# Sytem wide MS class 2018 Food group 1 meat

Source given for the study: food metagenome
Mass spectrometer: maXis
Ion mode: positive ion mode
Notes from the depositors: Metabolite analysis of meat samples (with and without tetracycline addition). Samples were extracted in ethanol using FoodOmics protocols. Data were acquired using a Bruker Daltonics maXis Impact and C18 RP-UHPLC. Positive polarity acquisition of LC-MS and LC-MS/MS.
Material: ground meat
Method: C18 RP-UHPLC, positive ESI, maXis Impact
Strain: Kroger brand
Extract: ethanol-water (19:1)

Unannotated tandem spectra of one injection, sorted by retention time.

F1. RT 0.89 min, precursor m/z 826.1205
- large: 622.0289
- medium: 188.0702, 205.0958, 623.0317
- small: 189.0728

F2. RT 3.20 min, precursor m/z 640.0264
- large: 141.1016, 169.0967, 187.1077, 240.1342, 266.1505, 337.1878, 408.2239, 576.3118
- medium: 129.1008, 226.1541, 297.1896, 338.1909, 355.1976, 419.2451, 503.2909, 505.2765, 541.2967, 577.3126

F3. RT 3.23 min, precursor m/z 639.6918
- large: 141.1011, 169.0967, 337.1875
- medium: 129.1008, 170.1002, 187.1085, 226.1544, 240.1322, 266.1492, 297.1892, 309.1906, 338.1893, 355.1961, 408.2272, 419.2459, 505.2763, 541.2982, 576.3123

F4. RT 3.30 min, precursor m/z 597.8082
- large: 169.1327, 203.1026, 231.0973, 556.3214, 557.3219
- medium: 155.0813, 197.1273, 328.1491, 482.7646, 539.2878
- small: 127.0875, 140.0713, 170.1329, 185.0926, 227.0981, 384.7082, 396.2679, 558.3304

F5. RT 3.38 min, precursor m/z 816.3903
- large: 816.3865
- medium: 217.1332, 245.1284, 310.1391, 409.2093, 457.2101, 556.2747, 572.2719, 627.3113, 669.3168, 670.3223
- small: 120.0787, 312.1505, 383.1937, 480.2480, 573.2672, 628.3195, 684.3389

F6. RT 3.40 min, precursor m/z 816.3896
- large: 217.1333, 669.3219, 816.3907
- medium: 245.1272, 457.2072, 556.2791, 572.2668, 627.3192, 670.3279, 684.3313
- small: 310.1433, 312.1540, 383.1881, 409.2060, 480.2529, 528.2856, 557.2805, 799.3716

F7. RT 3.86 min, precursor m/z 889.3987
- large: 342.1292, 441.1965, 528.1908, 627.2623, 740.3467
- medium: 227.1011, 343.1325, 413.2050, 554.2814, 628.2628, 669.3178, 703.3327, 741.3472, 889.3979
- small: 359.1581, 599.2654, 670.3276, 705.3422

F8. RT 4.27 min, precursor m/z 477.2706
- large: 477.2726
- medium: 170.0923, 241.1291
- small: 120.0818, 124.0858, 153.0654, 171.0959, 224.1072

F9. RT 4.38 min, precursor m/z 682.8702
- large: 682.8707
- medium: 637.3432
- small: 86.0977, 120.0794, 233.1660, 328.1615, 478.2518, 559.8132, 560.3118, 561.8383, 573.8079, 616.3632, 639.3627, 673.8672, 674.3654

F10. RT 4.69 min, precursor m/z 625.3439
- large: 622.0287
- medium: 540.0059, 623.0320
- small: 393.9700, 455.9861, 475.9920, 477.9884, 541.0053, 558.0149

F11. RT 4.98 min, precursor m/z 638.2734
- large: 177.0323, 179.0467, 308.0898
- medium: 130.0489, 162.0215, 178.0319, 233.0592, 283.1714, 285.1847, 288.0645, 306.0775, 592.2767
- small: 131.0448, 225.1271, 231.0432, 243.1388, 245.0600, 317.1617

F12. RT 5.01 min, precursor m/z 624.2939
- large: 622.0286
- medium: 540.0057
- small: 393.9714, 475.9958, 477.9894, 558.0156

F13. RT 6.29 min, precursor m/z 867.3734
- large: 453.1684, 454.1713
- medium: 437.1972, 455.1749
- small: 438.1963, 456.1719

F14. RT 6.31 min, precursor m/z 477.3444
- large: 170.0923, 241.1292, 477.3460
- medium: 197.1394, 224.1041
- small: 96.0661, 109.0739, 124.0864, 126.1009, 153.0654, 169.0701, 180.1159, 196.0817, 198.1432, 225.1061, 242.1304, 359.2184, 433.3516

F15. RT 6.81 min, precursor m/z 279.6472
- large: 184.0727
- medium: 86.0942, 104.1064, 112.9900, 118.9222, 124.9991, 131.0012, 136.9295, 149.0105, 154.9423, 162.9452, 172.9504, 180.9577, 198.9675, 210.9662, 228.9797
- small: 166.0626, 216.9761

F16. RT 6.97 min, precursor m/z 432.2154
- large: 432.2150
- medium: 126.1018, 170.0913, 390.3504
- small: 109.0729, 153.0658, 391.3505, 416.3398

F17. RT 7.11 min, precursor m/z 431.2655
- large: 355.2496, 413.2551, 414.2583, 431.2658
- small: 216.1488, 326.2210, 327.2096, 327.2532, 337.1927, 344.2368, 353.2331, 354.2205, 356.2552, 372.2333, 381.2290, 385.2574, 404.2559, 415.2603

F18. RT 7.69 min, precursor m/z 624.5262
- large: 323.2555, 622.0288
- medium: 324.2586
- small: 325.2619, 540.0055

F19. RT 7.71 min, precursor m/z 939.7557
- large: 345.2391, 357.2321, 639.4859, 640.4919
- medium: 375.2406
- small: 323.2563, 339.1971, 339.2229, 341.2054, 346.2426, 358.2315, 587.5505, 588.5421, 641.5081, 642.4925, 644.0099

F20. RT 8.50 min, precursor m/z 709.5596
- large: 353.2665, 379.2816
- medium: 349.2118, 350.2139, 354.2713, 380.2851
- small: 351.2173, 355.2742, 381.2873

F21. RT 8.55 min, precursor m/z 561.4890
- large: 95.0852, 97.1005, 109.1009, 123.1162, 133.1007, 147.1158, 149.1322, 161.1320, 175.1479, 245.2261, 263.2366, 561.4888
- medium: 111.1154, 135.1166, 151.1115, 165.1268, 179.1425, 543.4793

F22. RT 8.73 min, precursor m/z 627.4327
- large: 325.2118
- medium: 326.2162, 624.0349
- small: 625.0353, 627.4324

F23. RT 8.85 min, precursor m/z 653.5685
- large: 337.2718, 339.2854
- medium: 338.2759, 340.2887
- small: 339.2336, 650.5327

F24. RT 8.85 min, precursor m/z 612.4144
- large: 612.4131
- medium: 301.2120
- small: 135.0470, 355.2999

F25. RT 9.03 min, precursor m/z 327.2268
- large: 327.2279
- medium: 284.2957
- small: 95.0850, 135.1162, 248.2430

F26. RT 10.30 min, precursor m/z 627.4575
- large: 627.4602
- small: 158.9634, 184.8852, 216.9250, 226.9500, 291.1904, 624.0441

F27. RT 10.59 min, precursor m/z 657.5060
- large: 655.4919, 657.5088
- small: 158.9641, 216.9203, 218.9183, 226.9565, 319.2221, 321.2396, 521.4608, 654.4514

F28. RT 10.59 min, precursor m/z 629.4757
- large: 629.4758
- medium: 158.9605
- small: 90.9737, 319.2185, 627.4550

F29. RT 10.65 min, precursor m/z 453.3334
- large: 187.0350
- medium: 188.0371, 453.3297
- small: 216.9241

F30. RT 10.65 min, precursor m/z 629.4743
- large: 629.4747
- small: 158.9643, 184.8883, 190.9228, 226.9489, 291.1885, 293.2077, 337.2721, 626.4013, 627.4572

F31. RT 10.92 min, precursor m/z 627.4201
- large: 559.4335, 560.4359
- small: 90.9776, 226.9480, 561.4383, 624.0347

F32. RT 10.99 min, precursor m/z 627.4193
- large: 559.4380
- medium: 319.2217, 375.2520, 560.4396, 624.0303, 627.4150

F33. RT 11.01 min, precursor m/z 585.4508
- large: 585.4504
- small: 283.2252

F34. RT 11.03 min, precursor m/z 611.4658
- large: 611.4645
- small: 609.3900, 609.4469

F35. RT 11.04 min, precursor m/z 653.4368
- large: 585.4496, 586.4537
- medium: 319.2212, 587.4602
- small: 375.2509

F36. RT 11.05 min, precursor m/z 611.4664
- large: 611.4666
- small: 200.9549

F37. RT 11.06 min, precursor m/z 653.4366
- large: 585.4485, 586.4539
- medium: 226.9533, 319.2220

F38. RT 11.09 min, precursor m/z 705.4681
- large: 637.4807, 638.4844
- medium: 639.4890
- small: 90.9768, 226.9516

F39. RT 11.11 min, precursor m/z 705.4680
- large: 637.4805, 638.4849
- medium: 639.4879

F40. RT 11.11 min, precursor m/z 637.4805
- large: 637.4811
- small: 635.4519

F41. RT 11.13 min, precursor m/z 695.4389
- large: 637.4807, 638.4854
- medium: 80.9476
- small: 82.9441, 639.4910, 693.4742

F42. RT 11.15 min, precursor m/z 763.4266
- large: 637.4814, 638.4793
- medium: 639.4895
- small: 226.9506, 707.5016

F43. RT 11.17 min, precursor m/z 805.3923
- large: 637.4805, 638.4831
- medium: 639.4911
- small: 802.2090, 802.8750, 803.5474

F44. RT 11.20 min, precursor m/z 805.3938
- large: 637.4817, 638.4825
- medium: 639.4844
- small: 216.9229, 226.9532, 802.1918, 802.5253, 803.5504

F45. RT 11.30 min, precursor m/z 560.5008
- large: 560.5037
- small: 158.9640

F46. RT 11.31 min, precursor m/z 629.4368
- large: 560.5028, 561.4483, 561.5038
- medium: 562.4544
- small: 90.9771, 562.5136, 563.4493, 563.5075, 627.5313

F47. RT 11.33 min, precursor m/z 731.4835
- large: 663.4962, 664.5008
- medium: 560.5024, 561.5050, 665.5005
- small: 90.9755, 349.2095, 561.4481, 562.5032, 727.9759, 729.3888, 729.4246

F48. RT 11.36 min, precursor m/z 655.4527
- large: 587.4647, 588.4666
- medium: 589.4684
- small: 90.9765, 321.2371

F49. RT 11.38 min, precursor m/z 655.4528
- large: 587.4652, 588.4697
- small: 90.9769, 589.4728, 590.4786

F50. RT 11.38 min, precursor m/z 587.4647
- large: 587.4621, 587.5474
- small: 586.5214

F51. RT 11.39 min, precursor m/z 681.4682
- large: 613.4801, 614.4842
- medium: 615.4883

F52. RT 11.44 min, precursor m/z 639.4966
- large: 639.4968

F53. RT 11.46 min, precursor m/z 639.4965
- large: 639.4957
- small: 639.3984

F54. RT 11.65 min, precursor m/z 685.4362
- large: 685.4360
- small: 614.4850

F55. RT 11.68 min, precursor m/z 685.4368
- large: 685.4373

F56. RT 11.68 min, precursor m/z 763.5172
- large: 101.0705, 627.4916, 692.5289
- medium: 628.4989, 639.4929, 693.5304
- small: 226.9494, 640.4979, 691.5331, 694.5330

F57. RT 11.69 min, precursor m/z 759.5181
- large: 101.0706, 691.5276, 692.5297
- medium: 693.5345
- small: 90.9761, 226.9499, 627.5069

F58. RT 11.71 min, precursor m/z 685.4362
- large: 685.4362

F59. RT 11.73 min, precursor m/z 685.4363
- large: 685.4366

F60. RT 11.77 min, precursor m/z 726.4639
- large: 685.4363, 686.4398
- medium: 687.4424

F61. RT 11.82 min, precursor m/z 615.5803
- large: 615.5809
- medium: 615.4952

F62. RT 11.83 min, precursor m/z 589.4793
- large: 587.5514, 589.4805
- medium: 310.3121
- small: 306.2769, 311.3177

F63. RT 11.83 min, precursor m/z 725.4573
- large: 589.4805, 590.4829, 685.4366
- medium: 686.4366
- small: 591.4843, 687.4385

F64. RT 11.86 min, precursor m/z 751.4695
- large: 615.4957, 616.5003
- medium: 617.5042
- small: 90.9772, 589.4794, 618.4949

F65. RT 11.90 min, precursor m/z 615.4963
- large: 615.4955
- medium: 615.5791

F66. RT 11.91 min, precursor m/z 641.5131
- large: 641.5118
- small: 641.3198

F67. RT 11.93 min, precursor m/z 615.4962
- large: 615.4973
- medium: 615.5777
- small: 615.4089

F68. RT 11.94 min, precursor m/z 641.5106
- large: 641.5110
- small: 640.4372, 641.3467

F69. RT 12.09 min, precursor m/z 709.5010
- large: 641.5122, 642.5158
- medium: 643.5172
- small: 90.9765

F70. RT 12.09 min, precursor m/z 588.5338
- large: 588.5325
- small: 585.5352

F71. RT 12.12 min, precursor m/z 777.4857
- large: 641.5125, 642.5179
- medium: 643.5231
- small: 640.5545, 641.4339

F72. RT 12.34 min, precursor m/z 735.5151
- large: 667.5289, 668.5308
- medium: 669.5378
- small: 158.9650, 226.9500, 317.8790, 733.5504

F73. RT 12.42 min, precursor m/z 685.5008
- large: 617.5129, 618.5154
- small: 90.9773, 615.4973, 619.5223, 620.5252

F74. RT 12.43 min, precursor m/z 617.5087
- large: 615.5797, 617.5164
- medium: 540.0018, 558.0223
